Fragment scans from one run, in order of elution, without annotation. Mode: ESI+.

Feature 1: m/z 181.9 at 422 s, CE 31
mz_values: [123.1, 133.2, 134.1, 135.1, 136.1, 139.1, 140.1, 149.0, 150.0, 151.0, 153.1, 154.1, 161.1, 162.1, 163.2, 164.0, 165.0]
intensity_values: [1, 49, 100, 41, 6, 1, 1, 4, 1, 1, 3, 5, 2, 3, 15, 38, 2]

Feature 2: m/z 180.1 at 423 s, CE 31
mz_values: [95.2, 97.1, 105.2, 107.2, 108.2, 109.2, 119.1, 120.1, 121.2, 123.1, 124.2, 132.1, 133.1, 134.1, 135.1, 136.1, 137.2, 138.1, 144.6, 145.3, 146.0, 147.0, 148.0, 149.0, 150.0, 151.0, 152.1, 153.1, 161.1, 162.0, 163.0, 164.1, 165.2, 179.8]
intensity_values: [1, 1, 3, 1, 1, 2, 2, 1, 3, 2, 2, 8, 100, 85, 26, 4, 3, 4, 2, 3, 1, 19, 6, 2, 6, 80, 31, 4, 30, 74, 99, 1, 4, 1]

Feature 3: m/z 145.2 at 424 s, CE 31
mz_values: [84.1, 85.1, 86.2, 98.2, 99.1, 100.9, 102.0, 103.2, 109.0, 115.2, 117.1, 118.2, 127.0, 128.1]
intensity_values: [1, 21, 2, 4, 26, 1, 14, 3, 1, 1, 2, 1, 100, 2]

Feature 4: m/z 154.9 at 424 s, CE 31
mz_values: [69.2, 71.1, 81.2, 83.1, 93.2, 94.2, 95.1, 96.1, 97.2, 99.2, 108.2, 109.1, 110.1, 111.1, 112.1, 113.2, 118.1, 119.2, 121.3, 122.1, 123.1, 126.0, 127.1, 128.2, 136.0, 137.1, 138.1, 155.0]
intensity_values: [1, 2, 3, 2, 23, 1, 13, 2, 7, 5, 7, 36, 9, 7, 4, 7, 2, 4, 2, 4, 7, 11, 11, 1, 100, 91, 6, 1]

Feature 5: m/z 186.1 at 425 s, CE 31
mz_values: [74.2, 75.2, 77.1, 95.0, 97.2, 100.1, 104.1, 107.3, 109.1, 110.1, 111.2, 120.1, 123.2, 125.2, 126.2, 129.1, 138.1, 139.1, 140.2, 141.1, 142.9, 146.1, 149.2, 151.0, 153.1, 154.2, 157.1, 158.1, 167.1, 168.3, 169.1, 170.0]
intensity_values: [2, 2, 8, 11, 1, 2, 10, 1, 1, 33, 4, 14, 12, 3, 2, 1, 3, 14, 6, 2, 20, 1, 5, 9, 3, 1, 11, 4, 58, 32, 53, 100]

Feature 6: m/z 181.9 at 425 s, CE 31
mz_values: [105.1, 123.1, 133.2, 134.2, 135.1, 136.1, 137.2, 139.1, 140.1, 149.1, 150.1, 153.2, 154.1, 161.1, 162.1, 163.3, 164.0, 165.1]
intensity_values: [1, 2, 46, 100, 44, 7, 1, 1, 2, 2, 1, 3, 5, 2, 4, 18, 58, 2]

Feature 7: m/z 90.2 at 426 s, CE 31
mz_values: [60.2, 61.4, 62.2, 71.2, 72.1, 73.1, 90.2]
intensity_values: [1, 18, 37, 3, 100, 7, 1]

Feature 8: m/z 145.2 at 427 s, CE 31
mz_values: [84.2, 85.1, 86.2, 98.1, 99.1, 100.1, 101.1, 102.0, 103.2, 115.2, 117.1, 118.1, 127.0, 128.1]
intensity_values: [1, 19, 1, 3, 27, 1, 1, 12, 3, 1, 2, 1, 100, 2]

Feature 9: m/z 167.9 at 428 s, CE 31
mz_values: [79.1, 81.2, 93.3, 95.1, 97.2, 98.2, 105.1, 107.2, 108.3, 109.2, 111.2, 120.2, 121.1, 122.1, 123.2, 124.1, 125.2, 126.2, 131.3, 132.2, 133.1, 136.1, 138.5, 139.1, 140.1, 141.1, 149.1, 150.0, 151.1]
intensity_values: [2, 1, 1, 4, 3, 2, 4, 7, 2, 3, 5, 3, 35, 16, 12, 3, 10, 4, 3, 2, 1, 1, 2, 22, 23, 2, 44, 100, 16]

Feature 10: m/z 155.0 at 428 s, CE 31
mz_values: [71.2, 81.1, 83.2, 85.1, 93.1, 94.1, 95.2, 96.1, 97.1, 98.1, 99.1, 108.1, 109.1, 110.1, 111.1, 112.2, 113.1, 118.2, 119.1, 122.1, 123.1, 125.2, 126.1, 127.1, 128.1, 136.0, 137.1, 138.2]
intensity_values: [4, 4, 2, 2, 23, 2, 14, 2, 5, 1, 6, 5, 39, 11, 7, 3, 8, 1, 4, 6, 4, 2, 9, 11, 2, 50, 100, 5]

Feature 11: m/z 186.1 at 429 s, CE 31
mz_values: [74.1, 75.1, 77.2, 95.0, 97.2, 100.1, 104.1, 107.2, 110.1, 111.1, 115.1, 120.0, 121.2, 123.1, 125.0, 126.1, 138.1, 139.1, 140.1, 141.1, 142.9, 146.0, 149.1, 150.2, 151.2, 153.1, 157.2, 158.1, 167.1, 168.3, 169.1, 170.1]
intensity_values: [1, 2, 7, 10, 2, 2, 11, 1, 27, 3, 1, 14, 1, 10, 3, 2, 3, 9, 4, 2, 23, 2, 4, 2, 7, 2, 10, 3, 43, 23, 61, 100]

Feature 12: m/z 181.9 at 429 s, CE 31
mz_values: [121.1, 133.2, 134.1, 135.1, 136.2, 139.1, 140.2, 153.2, 154.1, 161.0, 162.1, 163.3, 164.0, 165.1]
intensity_values: [1, 47, 100, 39, 6, 1, 1, 3, 4, 1, 3, 21, 59, 2]

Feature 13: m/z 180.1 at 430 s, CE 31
mz_values: [85.4, 105.1, 109.1, 112.3, 117.2, 118.6, 119.2, 120.1, 121.1, 123.1, 125.2, 132.1, 133.1, 134.2, 135.1, 136.2, 137.1, 138.1, 139.2, 144.4, 145.2, 146.1, 147.0, 148.0, 149.0, 150.4, 151.0, 152.2, 153.1, 161.0, 162.0, 163.1, 164.0, 165.1, 180.1]
intensity_values: [1, 2, 2, 1, 1, 1, 3, 2, 3, 4, 2, 8, 81, 67, 20, 2, 4, 3, 1, 3, 2, 2, 8, 2, 2, 8, 53, 23, 2, 21, 100, 100, 1, 2, 3]

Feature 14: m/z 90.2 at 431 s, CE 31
mz_values: [56.9, 59.2, 60.4, 61.5, 62.2, 72.1, 73.2]
intensity_values: [4, 2, 7, 26, 51, 100, 10]

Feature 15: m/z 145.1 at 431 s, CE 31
mz_values: [57.2, 84.2, 85.1, 86.1, 97.2, 98.3, 99.1, 101.2, 102.0, 103.1, 109.2, 115.0, 116.1, 117.1, 118.1, 126.0, 127.0, 128.1]
intensity_values: [1, 2, 26, 2, 1, 5, 30, 2, 13, 3, 1, 2, 1, 2, 1, 4, 100, 1]

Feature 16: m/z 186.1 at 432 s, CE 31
mz_values: [74.1, 75.1, 77.1, 95.1, 97.2, 100.2, 104.2, 109.2, 110.2, 111.1, 115.1, 120.1, 123.2, 125.2, 126.2, 128.9, 138.2, 139.1, 140.1, 141.1, 143.0, 145.9, 149.2, 151.0, 153.0, 157.2, 158.2, 167.1, 168.2, 169.1, 170.1]
intensity_values: [1, 1, 5, 9, 1, 2, 10, 2, 24, 4, 1, 12, 12, 3, 2, 2, 3, 11, 4, 2, 20, 2, 4, 8, 2, 10, 3, 44, 26, 62, 100]

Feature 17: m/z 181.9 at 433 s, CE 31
mz_values: [123.1, 133.2, 134.1, 135.2, 136.2, 139.1, 140.1, 149.0, 153.1, 154.2, 161.1, 162.0, 163.2, 164.0, 165.1]
intensity_values: [2, 50, 100, 43, 6, 2, 2, 1, 3, 4, 2, 3, 20, 70, 2]

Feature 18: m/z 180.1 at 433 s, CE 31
mz_values: [81.2, 97.1, 105.1, 108.2, 109.2, 110.1, 119.2, 120.2, 121.1, 123.1, 124.1, 132.1, 133.1, 134.2, 135.2, 136.2, 137.1, 138.1, 139.3, 144.1, 145.1, 147.0, 148.0, 149.0, 150.4, 151.0, 152.2, 153.2, 161.0, 162.0, 163.1, 164.7, 180.1]
intensity_values: [1, 1, 4, 1, 2, 1, 3, 1, 3, 3, 1, 7, 88, 88, 23, 2, 3, 2, 2, 1, 4, 4, 3, 1, 5, 43, 25, 3, 20, 72, 100, 4, 2]

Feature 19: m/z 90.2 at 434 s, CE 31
mz_values: [57.6, 59.1, 61.1, 62.1, 72.1, 73.1]
intensity_values: [1, 3, 10, 66, 100, 7]

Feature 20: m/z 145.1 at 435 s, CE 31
mz_values: [57.1, 84.2, 85.1, 86.1, 98.1, 99.1, 100.1, 101.2, 102.1, 103.2, 109.2, 115.2, 116.1, 117.2, 118.1, 127.0, 128.1]
intensity_values: [1, 1, 24, 2, 4, 26, 1, 2, 12, 3, 1, 1, 2, 2, 1, 100, 1]

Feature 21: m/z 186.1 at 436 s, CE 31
mz_values: [74.1, 75.2, 77.1, 95.1, 97.2, 100.1, 104.1, 110.1, 111.1, 115.0, 120.0, 123.2, 125.1, 126.1, 127.1, 129.1, 138.1, 139.1, 140.1, 141.2, 142.4, 143.0, 146.1, 149.2, 150.2, 151.1, 153.1, 157.1, 158.1, 159.1, 167.1, 168.3, 169.1, 170.0]
intensity_values: [2, 2, 7, 10, 2, 3, 10, 27, 3, 2, 13, 15, 2, 3, 1, 1, 2, 9, 4, 2, 4, 17, 2, 5, 2, 8, 1, 9, 4, 1, 41, 29, 64, 100]

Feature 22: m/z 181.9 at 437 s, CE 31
mz_values: [121.2, 123.1, 133.1, 134.1, 135.1, 136.1, 138.1, 139.1, 140.1, 153.1, 154.1, 161.0, 162.0, 163.3, 164.0, 165.1]
intensity_values: [1, 2, 47, 100, 38, 6, 1, 2, 2, 3, 5, 2, 3, 18, 65, 2]

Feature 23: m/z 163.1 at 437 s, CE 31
mz_values: [57.1, 89.1, 91.0, 101.1, 103.1, 105.2, 107.1, 116.2, 117.1, 118.2, 119.1, 120.1, 121.2, 127.0, 131.8, 133.0, 134.0, 135.0, 136.0, 144.0, 145.1, 146.0, 147.1, 149.0]
intensity_values: [1, 26, 3, 7, 2, 5, 100, 3, 19, 4, 19, 3, 5, 3, 11, 1, 6, 10, 9, 9, 38, 68, 8, 2]

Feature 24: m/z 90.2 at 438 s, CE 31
mz_values: [58.0, 60.2, 61.5, 62.2, 72.1, 73.1, 90.2]
intensity_values: [2, 1, 16, 47, 100, 8, 2]

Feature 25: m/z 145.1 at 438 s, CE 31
mz_values: [57.1, 84.0, 85.1, 86.2, 98.2, 99.1, 100.1, 101.1, 102.0, 103.1, 109.2, 115.2, 116.2, 117.1, 118.1, 126.3, 127.1, 128.1]
intensity_values: [1, 1, 31, 2, 3, 25, 1, 1, 14, 4, 1, 2, 1, 2, 1, 6, 100, 2]

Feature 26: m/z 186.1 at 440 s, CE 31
mz_values: [74.1, 75.2, 77.2, 95.1, 97.2, 100.2, 104.1, 107.2, 109.3, 110.1, 111.2, 120.0, 123.2, 125.1, 126.2, 127.1, 138.2, 139.1, 140.2, 141.1, 142.3, 143.0, 144.1, 146.0, 149.2, 150.5, 151.2, 153.0, 157.2, 158.1, 167.1, 168.2, 169.0, 170.0]
intensity_values: [2, 2, 6, 11, 2, 2, 11, 1, 2, 27, 4, 12, 11, 3, 3, 1, 3, 11, 5, 3, 3, 17, 2, 2, 5, 2, 9, 4, 13, 4, 54, 27, 57, 100]

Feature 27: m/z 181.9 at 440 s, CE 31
mz_values: [105.2, 121.2, 123.2, 133.1, 134.1, 135.1, 136.1, 139.2, 140.1, 149.0, 153.1, 154.2, 161.0, 162.0, 163.3, 164.0, 165.1]
intensity_values: [1, 1, 1, 50, 100, 39, 6, 2, 1, 2, 2, 5, 2, 3, 18, 50, 2]

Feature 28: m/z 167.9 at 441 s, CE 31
mz_values: [81.0, 83.1, 93.2, 95.1, 97.1, 98.0, 105.1, 107.2, 108.1, 109.1, 110.2, 111.2, 112.3, 120.1, 121.2, 122.1, 123.1, 124.1, 125.2, 126.1, 130.1, 131.1, 132.1, 135.1, 136.1, 137.2, 139.1, 140.1, 141.1, 149.0, 150.0, 151.2, 167.9]
intensity_values: [2, 1, 2, 3, 4, 2, 5, 11, 3, 6, 1, 3, 2, 2, 41, 11, 12, 3, 16, 5, 1, 2, 2, 3, 3, 1, 26, 22, 2, 64, 100, 18, 1]

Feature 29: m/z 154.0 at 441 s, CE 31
mz_values: [71.1, 81.1, 83.1, 93.2, 95.0, 97.2, 107.1, 108.1, 109.2, 110.2, 111.2, 112.1, 121.0, 122.2, 125.1, 126.1, 135.3, 136.0, 137.1]
intensity_values: [1, 2, 2, 7, 12, 2, 12, 3, 13, 2, 4, 1, 22, 1, 10, 4, 57, 100, 3]

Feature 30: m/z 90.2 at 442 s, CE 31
mz_values: [61.0, 62.1, 72.1, 73.2, 90.2]
intensity_values: [6, 45, 100, 9, 2]

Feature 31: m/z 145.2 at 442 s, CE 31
mz_values: [57.2, 85.1, 86.2, 98.1, 99.1, 101.1, 102.0, 103.2, 109.1, 115.2, 116.1, 117.1, 118.1, 126.2, 127.0, 128.1]
intensity_values: [1, 38, 3, 2, 26, 1, 11, 4, 1, 1, 1, 2, 1, 4, 100, 1]

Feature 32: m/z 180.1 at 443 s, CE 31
mz_values: [59.3, 95.1, 105.0, 107.4, 109.1, 112.2, 119.2, 120.3, 121.2, 123.2, 124.2, 132.1, 133.1, 134.1, 135.1, 136.1, 137.1, 138.1, 139.2, 144.3, 145.1, 147.0, 147.9, 149.0, 150.0, 151.0, 152.0, 153.1, 161.1, 162.0, 163.0, 164.4, 165.2]
intensity_values: [1, 2, 6, 2, 1, 2, 2, 2, 3, 3, 2, 8, 89, 72, 24, 3, 4, 2, 1, 2, 4, 10, 4, 2, 5, 44, 26, 3, 21, 64, 100, 2, 2]

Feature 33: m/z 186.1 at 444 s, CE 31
mz_values: [74.1, 75.1, 77.1, 95.1, 97.2, 99.9, 104.1, 107.1, 109.1, 110.1, 111.2, 115.1, 120.1, 123.1, 125.1, 126.1, 127.2, 129.2, 138.2, 139.2, 140.2, 141.1, 142.9, 144.1, 146.0, 149.2, 150.1, 151.1, 153.0, 154.2, 157.1, 158.1, 167.1, 168.5, 169.2, 170.0]
intensity_values: [2, 2, 7, 11, 2, 3, 11, 2, 1, 35, 4, 3, 17, 16, 4, 3, 2, 1, 3, 15, 5, 2, 22, 2, 1, 5, 2, 11, 5, 1, 15, 4, 67, 49, 64, 100]

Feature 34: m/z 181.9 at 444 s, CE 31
mz_values: [105.2, 123.1, 133.1, 134.1, 135.1, 136.1, 139.1, 140.1, 149.1, 153.1, 154.2, 161.0, 162.0, 163.2, 164.0, 165.1]
intensity_values: [2, 1, 48, 100, 38, 7, 2, 2, 3, 2, 4, 2, 3, 14, 36, 2]

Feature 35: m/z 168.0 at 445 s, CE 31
mz_values: [93.3, 95.0, 97.1, 98.1, 105.2, 106.2, 107.2, 108.1, 109.2, 111.1, 112.1, 120.3, 121.1, 122.1, 123.2, 124.1, 125.2, 126.1, 131.2, 132.3, 133.2, 135.0, 136.0, 137.0, 139.0, 140.2, 141.2, 149.1, 150.0, 151.1, 152.1, 153.2]
intensity_values: [1, 2, 3, 2, 4, 2, 9, 2, 5, 4, 2, 3, 30, 17, 19, 5, 9, 7, 2, 1, 2, 4, 2, 3, 26, 28, 2, 58, 100, 22, 1, 1]

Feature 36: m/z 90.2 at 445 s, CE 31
mz_values: [59.1, 60.4, 61.5, 62.2, 72.1, 73.1, 90.2]
intensity_values: [4, 3, 39, 51, 100, 5, 3]

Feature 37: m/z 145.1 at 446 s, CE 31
mz_values: [85.1, 86.2, 98.3, 99.1, 100.1, 102.0, 103.1, 109.1, 116.1, 117.1, 118.0, 126.0, 127.0, 128.1]
intensity_values: [37, 2, 5, 26, 1, 7, 3, 1, 2, 2, 1, 5, 100, 1]

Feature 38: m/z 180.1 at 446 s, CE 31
mz_values: [105.1, 107.1, 109.2, 111.2, 112.2, 117.2, 119.2, 120.2, 121.1, 123.1, 124.1, 132.2, 133.1, 134.1, 135.2, 136.3, 137.2, 138.3, 144.0, 145.0, 146.2, 146.9, 148.0, 149.1, 150.3, 151.0, 152.2, 153.1, 161.0, 162.1, 163.1, 164.3, 165.2, 166.1, 180.1]
intensity_values: [7, 2, 2, 1, 2, 2, 3, 3, 3, 3, 2, 12, 100, 70, 22, 2, 4, 3, 2, 5, 3, 20, 6, 2, 9, 57, 30, 3, 27, 78, 98, 2, 2, 2, 1]

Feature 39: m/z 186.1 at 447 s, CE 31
mz_values: [74.1, 75.1, 77.1, 83.2, 95.1, 97.1, 100.2, 104.2, 107.1, 109.2, 110.1, 111.2, 120.0, 123.1, 125.1, 126.1, 127.2, 129.1, 138.1, 139.1, 140.2, 141.0, 142.9, 144.1, 149.1, 150.2, 151.2, 153.2, 154.1, 155.2, 157.2, 158.1, 167.1, 168.3, 169.1, 170.0]
intensity_values: [1, 2, 7, 1, 9, 1, 3, 11, 1, 1, 30, 5, 14, 16, 4, 4, 2, 1, 3, 11, 6, 3, 20, 2, 5, 1, 11, 3, 1, 1, 13, 4, 63, 34, 76, 100]

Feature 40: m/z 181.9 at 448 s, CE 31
mz_values: [121.1, 123.2, 133.1, 134.1, 135.1, 136.1, 139.0, 140.1, 149.0, 150.1, 153.1, 154.1, 161.0, 162.0, 163.1, 164.0, 165.1]
intensity_values: [1, 2, 46, 100, 41, 5, 1, 2, 8, 1, 2, 5, 2, 4, 13, 28, 2]

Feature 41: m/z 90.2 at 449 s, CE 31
mz_values: [59.1, 60.4, 61.6, 62.2, 72.0, 73.1]
intensity_values: [4, 4, 29, 59, 100, 4]

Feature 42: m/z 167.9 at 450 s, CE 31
mz_values: [81.2, 82.2, 83.2, 93.1, 95.1, 97.2, 98.1, 105.2, 107.1, 108.2, 109.2, 110.0, 111.1, 112.1, 120.3, 121.1, 122.1, 123.0, 124.2, 125.1, 126.1, 131.1, 132.0, 133.1, 135.0, 136.1, 137.1, 138.0, 139.1, 140.2, 149.0, 150.0, 151.2, 153.2]
intensity_values: [3, 1, 1, 2, 2, 3, 1, 5, 9, 2, 4, 1, 6, 1, 3, 51, 13, 15, 4, 8, 4, 4, 1, 1, 13, 5, 1, 2, 27, 25, 55, 100, 21, 1]

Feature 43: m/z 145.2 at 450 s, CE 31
mz_values: [85.1, 86.2, 98.3, 99.1, 102.0, 103.1, 116.1, 117.1, 118.2, 126.3, 127.0, 128.1]
intensity_values: [52, 4, 4, 25, 7, 4, 1, 2, 1, 5, 100, 2]

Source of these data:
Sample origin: Rattus norvegicus
MS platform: Thermo Q Exactive Orbitrap
Method: positive mode, reversed phase C18-PFP
Material: brain tissue
Sample: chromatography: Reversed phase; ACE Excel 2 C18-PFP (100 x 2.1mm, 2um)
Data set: Cocaine administration and withdrawal
